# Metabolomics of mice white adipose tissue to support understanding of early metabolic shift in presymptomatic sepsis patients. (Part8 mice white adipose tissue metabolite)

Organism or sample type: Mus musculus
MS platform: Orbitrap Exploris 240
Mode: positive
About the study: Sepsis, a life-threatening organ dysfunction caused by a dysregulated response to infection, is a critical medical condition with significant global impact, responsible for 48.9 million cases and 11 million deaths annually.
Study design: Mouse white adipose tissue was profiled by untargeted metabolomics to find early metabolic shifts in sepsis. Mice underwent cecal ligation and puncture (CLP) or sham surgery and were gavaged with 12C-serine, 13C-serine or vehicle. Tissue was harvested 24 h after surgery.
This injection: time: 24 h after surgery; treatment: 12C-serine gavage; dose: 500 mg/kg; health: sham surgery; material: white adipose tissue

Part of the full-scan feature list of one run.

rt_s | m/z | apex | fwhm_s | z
370 | 405.777 | 6.7e4 | 5 | -
370 | 233.175 | 5.3e4 | 156 | -
371 | 130.086 | 1.2e5 | 313 | -
371 | 184.144 | 1.1e5 | 5 | -
371 | 667.950 | 6.0e4 | 6 | 2
371 | 143.070 | 5.6e4 | 64 | -
371 | 209.138 | 4.6e5 | 3 | -
371 | 106.065 | 4.5e5 | 3 | -
371 | 708.076 | 2.1e5 | 3 | 3
371 | 87.044 | 1.3e5 | 5 | -
371 | 177.076 | 1.2e5 | 4 | -
371 | 433.791 | 1.2e5 | 3 | -
371 | 531.309 | 1.1e5 | 3 | -
371 | 283.263 | 6.8e4 | 141 | -
372 | 231.121 | 5.9e4 | 3 | -
372 | 160.133 | 5.3e4 | 4 | -
373 | 113.060 | 4.5e5 | 57 | -
373 | 171.115 | 2.6e5 | 3 | -
373 | 88.968 | 1.2e5 | 126 | -
373 | 200.128 | 8.3e4 | 5 | -
373 | 127.125 | 7.5e4 | 3 | -
373 | 517.356 | 6.1e4 | 4 | 2
373 | 156.152 | 6.0e4 | 3 | -
373 | 374.238 | 3.3e5 | 4 | 1
373 | 305.157 | 2.1e5 | 3 | -
373 | 173.081 | 1.5e5 | 3 | -
373 | 109.101 | 1.3e5 | 3 | -
373 | 190.107 | 1.1e5 | 3 | -
373 | 185.115 | 1.1e5 | 3 | -
373 | 287.149 | 7.3e4 | 140 | -
373 | 137.060 | 7.0e4 | 5 | -
373 | 464.723 | 5.4e4 | 65 | -
373 | 195.063 | 5.1e4 | 3 | -
374 | 432.280 | 2.0e5 | 3 | -
374 | 357.212 | 1.9e5 | 4 | -
374 | 73.065 | 1.5e5 | 4 | -
374 | 114.055 | 6.0e4 | 66 | -
376 | 372.186 | 3.4e5 | 3 | -
376 | 187.144 | 2.0e5 | 3 | -
376 | 170.117 | 1.2e5 | 3 | -
